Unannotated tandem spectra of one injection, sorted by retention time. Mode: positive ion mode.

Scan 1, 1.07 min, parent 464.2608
91.0467 411 / 126.0470 564 / 127.0784 893 / 147.0753 359 / 155.0751 770 / 213.1216 999 / 252.1299 458 / 287.0194 376 / 310.1756 588 / 328.8611 370

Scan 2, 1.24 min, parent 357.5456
129.0941 999 / 140.0669 509 / 210.1930 481 / 226.0822 618 / 236.9793 490 / 264.1768 636 / 311.8588 627 / 338.2463 608 / 338.8576 608 / 339.2166 490

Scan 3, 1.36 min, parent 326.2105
126.0493 601 / 129.0959 999 / 130.0432 442 / 136.0672 416 / 175.1117 433 / 178.0569 486 / 192.1132 504 / 206.0145 460 / 212.1304 486 / 290.1885 495

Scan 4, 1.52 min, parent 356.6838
92.1168 372 / 130.0407 372 / 162.1087 401 / 209.0552 357 / 225.8812 379 / 254.1585 999 / 290.8730 379 / 294.0918 365 / 339.2213 401 / 351.1517 518

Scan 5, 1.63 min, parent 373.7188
127.0783 411 / 128.0835 320 / 155.0760 999 / 186.1184 378 / 233.1240 301 / 255.1622 330 / 281.0966 282 / 283.1692 884 / 296.6740 296 / 312.1966 349

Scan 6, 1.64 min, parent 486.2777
155.0736 999 / 167.1300 559 / 175.0670 496 / 229.1470 669 / 246.1414 433 / 258.1087 456 / 312.6854 535 / 391.7120 527 / 409.2331 519 / 452.1942 488

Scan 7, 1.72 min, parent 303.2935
110.0675 312 / 113.0521 999 / 129.0987 229 / 133.0782 242 / 158.9729 407 / 210.9959 267 / 236.9243 344 / 241.0117 382 / 252.1455 331 / 285.1739 312

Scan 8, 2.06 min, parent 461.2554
155.0750 777 / 185.0920 376 / 225.0360 376 / 244.1275 364 / 252.1321 561 / 310.1710 999 / 330.2373 370 / 349.1714 598 / 398.2120 419 / 450.8285 401

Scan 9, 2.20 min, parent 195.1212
93.0646 583 / 95.0560 469 / 121.0231 495 / 130.0568 469 / 147.1092 548 / 156.9675 521 / 169.0413 486 / 171.0425 999 / 176.9754 813 / 188.9221 557

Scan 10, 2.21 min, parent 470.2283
127.0796 653 / 231.0932 641 / 233.1119 563 / 311.6800 653 / 320.1632 769 / 356.8118 563 / 372.2367 666 / 407.6729 999 / 413.2393 717 / 420.2167 615

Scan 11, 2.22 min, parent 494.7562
127.0789 197 / 244.1233 999 / 288.9211 200 / 322.6634 240 / 334.9431 211 / 403.6736 211 / 409.6917 233 / 428.1699 200 / 477.2516 190 / 478.2219 190

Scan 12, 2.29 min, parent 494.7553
98.0490 517 / 227.0940 500 / 239.0574 568 / 244.1263 999 / 252.1282 491 / 264.8564 542 / 350.1907 508 / 406.1837 517 / 409.1933 500 / 410.1952 594

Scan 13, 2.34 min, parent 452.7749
126.0517 344 / 211.1424 633 / 347.6982 999 / 349.2010 355 / 356.0640 361 / 370.1588 377 / 394.1765 339 / 396.2275 744 / 396.7135 810 / 439.7534 377

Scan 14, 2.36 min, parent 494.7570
127.0793 727 / 147.0689 272 / 155.0743 543 / 167.0759 295 / 243.1321 219 / 244.1234 999 / 245.1268 275 / 252.1276 213 / 349.1864 240 / 409.7079 213

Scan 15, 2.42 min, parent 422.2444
155.0758 999 / 157.0919 335 / 231.0920 528 / 240.0981 345 / 283.2049 335 / 310.1730 784 / 321.7846 330 / 339.2129 345 / 373.7693 330 / 413.1902 335

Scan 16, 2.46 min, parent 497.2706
127.0819 370 / 155.0764 940 / 175.1485 354 / 244.1258 999 / 245.1297 819 / 252.1271 454 / 349.1849 391 / 371.6994 370 / 460.5027 401 / 474.7595 365

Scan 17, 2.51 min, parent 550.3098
127.0805 660 / 129.0964 905 / 156.0811 594 / 186.1180 611 / 244.1246 616 / 331.6846 677 / 341.1764 999 / 420.7211 633 / 428.7350 921 / 548.2303 605

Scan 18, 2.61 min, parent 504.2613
147.0713 999 / 151.0518 650 / 198.0851 650 / 241.1015 660 / 252.9393 766 / 266.1148 951 / 347.7752 669 / 384.6947 689 / 384.7197 699 / 391.4522 679

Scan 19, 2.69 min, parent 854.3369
218.1178 368 / 294.1409 999 / 295.1538 362 / 334.0877 375 / 423.1884 425 / 452.7605 406 / 533.1859 512 / 543.1677 524 / 689.2436 624 / 737.8367 387

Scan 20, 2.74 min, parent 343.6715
110.0650 990 / 116.0635 798 / 120.0734 798 / 133.0804 999 / 191.0966 614 / 224.0975 605 / 229.1150 614 / 252.1357 885 / 273.1344 614 / 278.1221 841

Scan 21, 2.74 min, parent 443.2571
110.0641 581 / 127.0832 713 / 187.1005 999 / 215.1337 496 / 229.1479 767 / 231.0596 488 / 237.0895 511 / 386.1646 503 / 409.1892 542 / 417.6791 589

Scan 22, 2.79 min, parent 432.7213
147.0683 425 / 173.1244 291 / 185.1594 555 / 213.1541 999 / 219.1293 614 / 233.1208 252 / 244.1599 255 / 317.1505 439 / 332.1686 243 / 363.1624 269

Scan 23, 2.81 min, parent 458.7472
116.0668 186 / 130.0434 316 / 147.0704 377 / 187.1041 231 / 201.1158 327 / 213.1600 202 / 215.1093 999 / 227.1719 183 / 369.6728 181 / 429.2282 369

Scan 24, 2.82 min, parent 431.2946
129.0941 216 / 147.0724 198 / 185.1579 999 / 186.1616 284 / 195.0706 313 / 213.1577 683 / 219.1256 260 / 241.0754 301 / 318.1369 245 / 372.1326 204

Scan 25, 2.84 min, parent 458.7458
130.0432 263 / 147.0744 999 / 201.1155 283 / 215.1118 624 / 229.1149 587 / 242.1759 273 / 342.2073 273 / 369.1779 273 / 408.1726 334 / 429.2233 658

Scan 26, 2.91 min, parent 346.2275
111.0737 282 / 120.0731 999 / 129.0602 262 / 129.0947 393 / 131.0628 287 / 199.1699 311 / 215.1369 274 / 231.1323 266 / 237.1202 315 / 240.0920 282

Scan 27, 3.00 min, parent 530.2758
203.1344 304 / 244.1318 348 / 359.1177 367 / 360.1865 304 / 420.2120 313 / 422.8998 353 / 471.7775 401 / 512.7360 338 / 512.7946 318 / 530.2723 999

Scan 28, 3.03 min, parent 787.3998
229.1535 278 / 304.1251 278 / 426.1876 389 / 460.1684 628 / 532.2333 376 / 536.1533 278 / 541.2262 324 / 559.2329 999 / 560.2415 406 / 767.4291 376

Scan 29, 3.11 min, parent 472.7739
195.1072 454 / 213.1152 999 / 219.1429 557 / 229.1132 495 / 244.1383 410 / 247.1395 413 / 270.1473 426 / 363.1971 495 / 389.2122 672 / 460.2508 590

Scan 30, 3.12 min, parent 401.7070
120.0714 999 / 187.1410 715 / 211.1373 500 / 270.2944 530 / 299.1150 599 / 331.4095 507 / 357.6876 507 / 358.1410 515 / 371.1930 607 / 393.6552 584

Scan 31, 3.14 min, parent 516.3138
155.0761 407 / 173.1294 275 / 175.9234 259 / 215.1386 337 / 229.1481 999 / 230.1564 386 / 242.1434 411 / 313.1813 263 / 341.1725 300 / 481.6819 275

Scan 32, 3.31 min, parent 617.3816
195.1056 314 / 211.1381 222 / 291.1787 251 / 310.1759 711 / 373.1813 337 / 407.2271 999 / 408.2319 503 / 492.9382 232 / 504.2812 496 / 505.2742 275

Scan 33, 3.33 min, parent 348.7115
110.0612 481 / 128.9269 331 / 158.0888 363 / 173.1223 625 / 175.1088 518 / 225.0956 363 / 272.1665 999 / 273.1704 732 / 296.6908 337 / 297.1296 406

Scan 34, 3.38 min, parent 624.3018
130.0346 236 / 173.1231 402 / 233.1599 217 / 277.1338 259 / 310.0954 284 / 310.1689 999 / 328.1096 603 / 346.1227 546 / 393.0509 230 / 457.2397 252

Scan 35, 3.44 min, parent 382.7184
142.0780 171 / 187.1024 999 / 250.1308 155 / 260.9146 142 / 263.9603 142 / 284.8615 144 / 309.1315 140 / 361.1238 142 / 368.6714 266 / 374.1313 155

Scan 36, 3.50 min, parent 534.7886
116.0604 833 / 120.0742 999 / 171.1069 360 / 229.1465 451 / 316.6626 639 / 335.6900 354 / 340.1600 687 / 347.6637 365 / 492.2337 564 / 520.1877 376

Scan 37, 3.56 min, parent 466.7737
120.0728 385 / 178.1021 411 / 189.0804 999 / 217.0745 536 / 282.1516 464 / 326.1574 385 / 328.1258 438 / 384.8476 392 / 406.1279 405 / 465.2303 470

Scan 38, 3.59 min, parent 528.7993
120.0739 203 / 136.0741 119 / 173.1231 183 / 213.1174 999 / 228.1297 148 / 284.2038 165 / 295.1521 117 / 360.1917 162 / 409.1524 124 / 484.2750 153

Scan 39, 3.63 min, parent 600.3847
200.1349 611 / 217.1115 291 / 228.1290 999 / 229.1311 320 / 242.1483 760 / 260.1541 388 / 341.2146 498 / 356.2164 368 / 446.1267 283 / 469.2580 384

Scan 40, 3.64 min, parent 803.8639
125.0773 184 / 169.1681 147 / 229.1501 999 / 230.2200 134 / 381.1797 157 / 583.7634 149 / 611.7697 144 / 676.4245 132 / 689.7880 147 / 737.8001 162

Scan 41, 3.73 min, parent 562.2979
183.1071 270 / 190.9868 348 / 228.1326 275 / 388.1601 275 / 399.1652 289 / 404.0093 302 / 411.1588 275 / 419.2228 541 / 465.2259 999 / 466.2236 527

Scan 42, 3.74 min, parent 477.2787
120.0696 557 / 129.0964 602 / 168.0519 423 / 201.1190 416 / 265.1128 634 / 301.0071 461 / 332.1903 589 / 364.0143 468 / 378.1953 999 / 379.1962 538

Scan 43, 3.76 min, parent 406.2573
109.0574 284 / 130.0908 324 / 166.0771 307 / 227.1032 312 / 229.1569 999 / 230.1596 312 / 243.1291 329 / 295.0586 324 / 357.1723 392 / 406.2521 312

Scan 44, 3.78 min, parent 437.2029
136.0698 883 / 166.0821 796 / 167.1135 912 / 186.1267 869 / 292.0826 840 / 304.1149 796 / 343.2116 796 / 349.1528 999 / 354.1783 927 / 429.2204 854

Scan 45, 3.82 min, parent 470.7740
118.0781 937 / 120.0750 843 / 132.0955 796 / 173.1453 843 / 211.1434 859 / 254.1621 999 / 263.1369 952 / 337.1280 780 / 413.2596 812 / 454.2739 952

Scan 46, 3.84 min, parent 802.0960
127.1260 480 / 199.1084 471 / 217.1122 999 / 245.0812 503 / 288.1585 567 / 300.1889 711 / 342.1952 599 / 342.2321 703 / 344.2556 456 / 505.2661 519

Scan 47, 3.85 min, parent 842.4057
183.1419 209 / 204.0743 217 / 211.1346 382 / 230.1148 224 / 269.1217 206 / 328.2191 999 / 329.2174 327 / 638.2789 217 / 727.8150 228 / 769.4926 220

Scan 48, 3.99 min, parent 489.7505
130.0590 605 / 315.6721 657 / 355.6926 596 / 384.4260 552 / 435.1389 570 / 469.2362 622 / 474.7357 833 / 475.2284 771 / 481.2325 999 / 483.2597 675

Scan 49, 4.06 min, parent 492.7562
303.0578 521 / 350.6752 530 / 370.6838 851 / 466.2503 582 / 474.7412 999 / 475.2358 521 / 475.7319 556 / 482.2502 513 / 489.7370 860 / 490.2476 834

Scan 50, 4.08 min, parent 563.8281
173.1229 708 / 187.8462 759 / 269.1772 734 / 302.1600 898 / 312.1605 999 / 351.6922 759 / 408.1752 822 / 489.5387 721 / 558.2968 898 / 561.8327 759

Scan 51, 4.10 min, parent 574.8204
104.0425 404 / 136.0695 364 / 138.0844 463 / 201.1214 999 / 223.1003 423 / 270.9820 364 / 302.1682 397 / 324.1663 417 / 355.8503 384 / 358.2112 384

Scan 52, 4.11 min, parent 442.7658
149.0412 698 / 226.1597 671 / 238.9591 931 / 314.2069 684 / 314.9692 999 / 355.1451 794 / 382.1902 698 / 428.1948 903 / 439.2657 684 / 441.0940 794

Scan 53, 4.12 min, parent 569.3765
201.1151 941 / 229.1149 387 / 229.1460 999 / 230.1505 644 / 314.2010 619 / 359.2324 393 / 437.1891 889 / 440.3172 638 / 455.3005 651 / 540.1046 361

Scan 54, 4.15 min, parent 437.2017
136.0718 861 / 149.0751 805 / 164.9125 638 / 166.0822 611 / 177.0574 888 / 203.1743 999 / 232.9175 763 / 264.9311 721 / 303.1137 680 / 304.1670 707

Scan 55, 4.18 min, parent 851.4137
279.1819 284 / 386.1759 254 / 408.0991 380 / 411.0141 284 / 437.1936 999 / 438.1937 573 / 554.8332 284 / 631.7867 264 / 652.7101 259 / 808.0135 380

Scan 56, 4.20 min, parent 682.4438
107.9612 219 / 198.1273 235 / 220.1624 231 / 226.9506 223 / 384.4111 248 / 431.2515 284 / 437.1912 999 / 438.2040 349 / 570.7389 235 / 651.3696 300

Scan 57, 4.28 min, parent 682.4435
158.0937 110 / 174.1258 127 / 413.2029 115 / 437.1915 999 / 437.8575 122 / 438.2021 294 / 439.1956 184 / 517.2607 145 / 540.7474 164 / 556.8123 120

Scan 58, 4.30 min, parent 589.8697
176.9383 432 / 213.1574 387 / 319.3947 387 / 341.2119 586 / 342.2189 651 / 437.1893 999 / 440.2867 851 / 442.2720 599 / 463.1880 380 / 565.2852 412

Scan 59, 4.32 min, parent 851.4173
213.1574 225 / 263.1595 197 / 435.4921 265 / 437.1890 999 / 438.1971 626 / 442.1896 229 / 486.8749 193 / 486.9101 185 / 691.7227 185 / 700.2518 245

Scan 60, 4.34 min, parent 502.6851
124.0004 333 / 158.1119 999 / 159.0980 372 / 268.1337 344 / 365.1048 305 / 365.1808 395 / 396.8357 310 / 412.8957 293 / 442.3031 344 / 484.7568 378

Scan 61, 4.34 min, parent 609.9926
119.0764 491 / 201.1177 999 / 202.0869 508 / 237.0807 482 / 418.2411 570 / 421.7230 543 / 512.7144 657 / 527.8229 614 / 597.4657 482 / 608.3495 491

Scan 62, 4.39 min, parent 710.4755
120.0728 223 / 174.1283 223 / 269.0661 272 / 368.4232 272 / 437.1905 999 / 438.1999 277 / 439.1990 490 / 455.3215 223 / 571.3130 245 / 648.7305 227

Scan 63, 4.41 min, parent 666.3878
246.0977 520 / 361.1675 685 / 437.1902 602 / 440.2879 512 / 472.2575 999 / 543.2885 520 / 551.7067 520 / 571.3294 875 / 599.3198 553 / 608.3320 693

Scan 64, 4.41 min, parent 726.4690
129.0490 45 / 152.1296 43 / 159.0858 44 / 312.2476 999 / 313.2531 121 / 437.1908 330 / 438.1928 72 / 456.2433 60 / 630.0322 45 / 675.3536 47

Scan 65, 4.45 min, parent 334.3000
102.0849 219 / 103.0879 139 / 132.0967 295 / 146.1089 241 / 163.1008 134 / 228.2289 315 / 229.2327 246 / 272.0999 130 / 272.2545 999 / 273.2562 458

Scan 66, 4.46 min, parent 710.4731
186.1186 100 / 437.1902 999 / 438.1905 447 / 478.2606 124 / 528.2732 132 / 571.8364 114 / 584.7490 114 / 636.9826 128 / 662.3054 130 / 662.8124 114

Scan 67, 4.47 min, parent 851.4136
226.9503 91 / 257.0885 88 / 365.9720 85 / 437.1917 999 / 438.1938 281 / 439.1966 88 / 442.1936 85 / 453.1540 83 / 613.3600 83 / 808.0026 134

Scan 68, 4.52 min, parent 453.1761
147.0416 820 / 202.0728 745 / 274.8506 939 / 302.1683 760 / 306.8552 999 / 316.9072 775 / 368.9621 805 / 380.8419 835 / 410.3245 835 / 451.2809 790

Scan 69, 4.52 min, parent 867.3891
154.9326 78 / 245.9354 77 / 262.2083 83 / 402.1005 89 / 448.1124 93 / 453.1660 999 / 453.2567 80 / 454.1701 155 / 455.1713 400 / 769.8959 78

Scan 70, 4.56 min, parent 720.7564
108.0873 270 / 118.0798 226 / 273.2896 193 / 341.1695 205 / 437.1974 999 / 438.1869 205 / 439.1870 218 / 525.5976 205 / 556.5170 262 / 645.8969 218

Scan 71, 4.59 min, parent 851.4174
204.0857 59 / 216.9121 59 / 367.1375 65 / 437.1902 999 / 437.2624 58 / 438.1942 400 / 438.2470 64 / 471.8733 60 / 807.9915 101 / 837.3740 72

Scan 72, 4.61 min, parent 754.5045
119.0764 267 / 134.9693 282 / 217.0792 267 / 314.7468 256 / 338.2979 251 / 340.2824 680 / 341.2785 497 / 361.2790 298 / 437.1894 999 / 438.1909 309

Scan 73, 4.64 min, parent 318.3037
82.9176 148 / 95.9504 197 / 102.0833 287 / 194.9113 177 / 214.2394 177 / 234.2921 164 / 256.2597 999 / 257.2599 245 / 300.2868 171 / 316.3159 151

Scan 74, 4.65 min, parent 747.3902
184.0663 301 / 205.0761 238 / 437.1975 999 / 438.2049 339 / 440.6848 230 / 660.9089 276 / 672.0337 226 / 703.4142 263 / 712.0042 347 / 743.7785 238

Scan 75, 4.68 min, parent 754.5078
223.0855 155 / 237.8042 148 / 243.1322 145 / 315.1776 153 / 336.2299 166 / 340.2786 999 / 341.2880 350 / 342.2799 148 / 437.1918 324 / 438.2198 163

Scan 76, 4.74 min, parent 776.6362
131.0547 307 / 215.1283 385 / 365.1616 301 / 437.1867 999 / 591.3730 301 / 611.3167 397 / 662.2182 289 / 691.3664 355 / 703.6774 343 / 773.6357 295

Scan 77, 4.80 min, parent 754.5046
281.0529 81 / 337.2701 81 / 340.2791 999 / 341.2809 231 / 437.0623 94 / 437.1889 272 / 438.1909 220 / 441.2148 81 / 549.7454 91 / 634.3137 101

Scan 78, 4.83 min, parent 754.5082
332.0870 92 / 340.2785 999 / 341.2811 276 / 437.1956 278 / 438.1941 110 / 439.1998 99 / 472.2746 94 / 509.2731 120 / 666.4995 110 / 733.8755 94

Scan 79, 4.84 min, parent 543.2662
127.0644 296 / 130.0793 316 / 193.9732 301 / 233.1237 442 / 256.1129 296 / 315.9971 316 / 323.2065 316 / 437.1901 999 / 438.1909 402 / 439.2033 351

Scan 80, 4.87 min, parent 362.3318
102.0913 301 / 132.0977 541 / 249.0371 391 / 256.2617 999 / 257.2646 458 / 258.2542 285 / 272.0606 318 / 272.2740 307 / 300.2848 608 / 301.2867 603

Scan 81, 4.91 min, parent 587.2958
123.1069 231 / 158.9529 259 / 173.0731 689 / 182.0775 259 / 356.2445 268 / 361.1013 301 / 418.9655 245 / 437.1936 999 / 438.1992 333 / 443.7722 245

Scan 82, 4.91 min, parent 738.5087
184.0683 174 / 305.1706 200 / 319.1743 167 / 341.1471 218 / 437.1919 999 / 438.1945 658 / 439.1865 229 / 550.0024 185 / 567.2261 171 / 642.7903 211

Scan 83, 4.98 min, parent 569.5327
136.0719 134 / 149.9657 192 / 222.8657 131 / 295.1647 154 / 296.2551 999 / 297.2577 425 / 330.0786 134 / 437.1919 286 / 489.0374 147 / 509.2786 142

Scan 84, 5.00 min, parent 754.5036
340.2796 999 / 341.2825 201 / 342.2842 44 / 437.1920 198 / 438.1896 88

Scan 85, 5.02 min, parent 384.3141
121.0580 999 / 195.0639 634 / 197.9477 796 / 215.9930 796 / 233.2698 675 / 258.9323 715 / 303.1338 756 / 341.2315 756 / 349.0525 823 / 359.2360 648

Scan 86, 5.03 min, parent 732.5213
144.0675 150 / 195.0945 154 / 316.3208 186 / 318.2947 999 / 319.2981 176 / 340.2898 150 / 437.1912 500 / 535.1177 205 / 677.1125 183 / 687.7357 176

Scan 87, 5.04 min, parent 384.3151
212.9105 708 / 218.2474 771 / 239.8580 696 / 258.8972 733 / 269.7258 708 / 330.3820 645 / 343.6800 696 / 345.0423 999 / 357.2215 708 / 373.2046 948

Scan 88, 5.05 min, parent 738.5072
119.0764 114 / 201.1207 112 / 243.1539 132 / 394.8762 105 / 399.9091 124 / 412.6773 97 / 437.1939 999 / 438.1936 318 / 480.2511 103 / 615.2042 116

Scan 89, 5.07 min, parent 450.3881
164.0628 270 / 222.9369 265 / 256.2502 237 / 301.2835 242 / 314.0483 316 / 337.0220 283 / 344.3070 999 / 345.3137 260 / 345.3380 381 / 373.8583 228

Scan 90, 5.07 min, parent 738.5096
101.1406 115 / 354.2946 126 / 416.8669 120 / 437.1924 999 / 438.1948 336 / 439.2034 122 / 453.1653 156 / 492.2408 147 / 497.2635 122 / 523.2599 129

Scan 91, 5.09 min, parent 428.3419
63.9447 523 / 91.9299 486 / 119.0775 999 / 133.0582 514 / 135.0750 869 / 233.0178 476 / 250.9466 551 / 297.8917 617 / 350.8801 486 / 384.3013 504

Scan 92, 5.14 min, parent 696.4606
107.9590 131 / 175.1116 90 / 292.0928 122 / 309.0442 124 / 311.2730 112 / 333.1978 94 / 409.1621 999 / 410.1579 197 / 437.1909 247 / 547.8396 107

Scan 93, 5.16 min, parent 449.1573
143.1019 156 / 161.1274 143 / 175.0168 162 / 198.9286 172 / 239.0543 159 / 260.9908 283 / 337.0221 999 / 339.2204 145 / 393.0868 269 / 394.0857 213

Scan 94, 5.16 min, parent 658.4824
136.0671 88 / 141.0955 93 / 202.0669 86 / 239.7562 104 / 242.2828 91 / 244.2589 999 / 246.2598 94 / 396.8710 91 / 403.7175 111 / 525.9617 90

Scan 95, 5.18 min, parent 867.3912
381.2805 23 / 437.1968 40 / 453.1652 999 / 454.1667 317 / 455.1622 108 / 456.1683 59

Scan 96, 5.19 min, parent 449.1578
105.1229 425 / 108.0851 425 / 116.0647 441 / 164.0168 450 / 270.9688 458 / 279.2083 549 / 323.1747 475 / 337.0213 999 / 393.0801 691 / 430.1565 466

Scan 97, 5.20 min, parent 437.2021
119.0797 240 / 131.0114 233 / 166.1231 217 / 246.0288 221 / 247.9517 221 / 276.2341 221 / 303.1147 999 / 336.7989 229 / 390.6688 263 / 391.1751 244

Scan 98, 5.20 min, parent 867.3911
437.1938 25 / 453.1661 999 / 454.1675 300 / 455.1608 126 / 455.2035 22 / 456.1697 64

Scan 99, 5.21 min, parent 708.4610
139.0305 376 / 158.9603 376 / 217.1318 363 / 244.2625 363 / 297.1364 472 / 310.2658 404 / 419.1820 363 / 437.1914 999 / 438.1895 383 / 471.9377 390

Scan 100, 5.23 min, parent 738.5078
202.1602 90 / 207.9148 103 / 288.1515 92 / 310.2798 94 / 437.1922 999 / 438.1967 328 / 439.2021 217 / 453.1581 85 / 463.9030 85 / 516.1614 112

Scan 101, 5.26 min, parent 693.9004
120.0707 417 / 136.0718 331 / 229.1526 338 / 289.2910 395 / 413.2556 345 / 437.1909 999 / 538.1229 338 / 596.4547 381 / 604.2297 352 / 646.3920 374

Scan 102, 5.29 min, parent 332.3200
102.0826 169 / 107.0821 94 / 116.9796 78 / 146.1117 226 / 150.1068 83 / 270.2728 999 / 271.2794 129 / 286.3059 79 / 314.3087 112 / 330.3316 227

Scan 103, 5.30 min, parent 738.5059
286.1152 46 / 346.1923 49 / 366.1581 46 / 425.8797 49 / 437.1907 999 / 438.1921 382 / 438.2507 57 / 439.1941 101 / 439.3613 53 / 663.9854 47

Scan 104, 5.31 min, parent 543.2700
127.0661 107 / 276.1315 115 / 374.1349 147 / 409.1118 113 / 437.1868 999 / 438.1957 457 / 438.8610 127 / 439.2003 133 / 457.8039 163 / 484.2790 117

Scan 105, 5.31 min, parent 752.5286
111.0674 194 / 158.1135 184 / 184.0666 204 / 329.7817 207 / 341.2828 187 / 370.6757 217 / 437.1947 999 / 438.1930 448 / 492.2448 197 / 605.1341 200

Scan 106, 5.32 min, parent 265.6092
105.0617 233 / 135.0747 999 / 144.9932 253 / 156.0415 253 / 156.9724 233 / 160.0433 245 / 171.0441 245 / 178.0544 304 / 209.0455 253 / 263.0734 241

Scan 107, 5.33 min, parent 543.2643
118.9439 109 / 187.1514 127 / 224.1505 123 / 300.1174 150 / 405.0499 119 / 437.0543 123 / 437.1907 999 / 438.1922 259 / 439.1989 180 / 505.2453 117

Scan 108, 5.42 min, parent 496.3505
104.1018 374 / 120.0815 173 / 142.9973 213 / 184.0669 999 / 185.0317 173 / 207.0608 192 / 233.0408 182 / 253.0719 167 / 277.0797 257 / 313.2588 204

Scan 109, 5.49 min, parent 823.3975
341.2941 56 / 367.1604 75 / 437.1913 999 / 438.1910 168 / 439.1910 135 / 441.0522 61 / 445.1547 62 / 453.1634 62 / 587.0897 68 / 820.3854 62

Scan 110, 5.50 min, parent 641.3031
228.2619 168 / 259.0797 171 / 300.1095 168 / 367.1446 438 / 367.6523 198 / 434.1824 999 / 434.6844 477 / 435.1930 198 / 437.1897 378 / 446.2106 222

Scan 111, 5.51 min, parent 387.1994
175.0092 999 / 178.0546 212 / 181.0239 189 / 219.9348 175 / 221.9635 172 / 241.2681 195 / 284.2990 427 / 328.3180 380 / 331.1265 341 / 372.3593 225

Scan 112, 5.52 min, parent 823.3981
412.3430 517 / 434.1849 249 / 437.1921 999 / 438.1862 528 / 482.9623 211 / 496.1991 256 / 516.1480 207 / 542.0758 204 / 609.1494 302 / 636.6160 207

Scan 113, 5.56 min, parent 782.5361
368.3115 999 / 369.3128 240 / 370.3189 22 / 415.2123 20 / 437.1919 249 / 438.1939 60

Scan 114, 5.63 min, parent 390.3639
107.9589 112 / 132.0962 272 / 146.1109 198 / 239.9194 119 / 259.8839 128 / 309.1209 113 / 328.3171 999 / 328.3581 108 / 329.3228 293 / 330.3239 99

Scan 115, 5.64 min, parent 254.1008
56.8889 241 / 91.0448 198 / 107.0883 198 / 111.0171 198 / 135.0743 999 / 145.0482 211 / 147.0309 214 / 172.0708 204 / 185.9312 214 / 218.9856 241

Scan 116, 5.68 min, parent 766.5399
188.1437 106 / 321.1218 106 / 327.8774 112 / 349.1681 99 / 352.3128 102 / 437.1897 999 / 438.1909 182 / 439.1938 188 / 441.2866 118 / 458.2944 131

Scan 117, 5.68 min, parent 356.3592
102.0813 541 / 106.0778 808 / 170.1504 524 / 206.9237 483 / 232.9602 433 / 286.0922 441 / 295.1887 425 / 307.8809 566 / 313.1994 458 / 338.3384 999

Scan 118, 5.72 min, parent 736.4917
120.0699 41 / 164.0829 41 / 184.0674 137 / 348.3611 47 / 361.9596 49 / 397.7670 41 / 434.2177 49 / 437.1901 999 / 438.1950 386 / 439.1994 57

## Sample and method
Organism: Homo sapiens
Acquired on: maXis
Extract: ethyl acetate then methanol
Clinical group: cystic fibrosis
Material: sputum
Project: Old Sputum Longitudinal
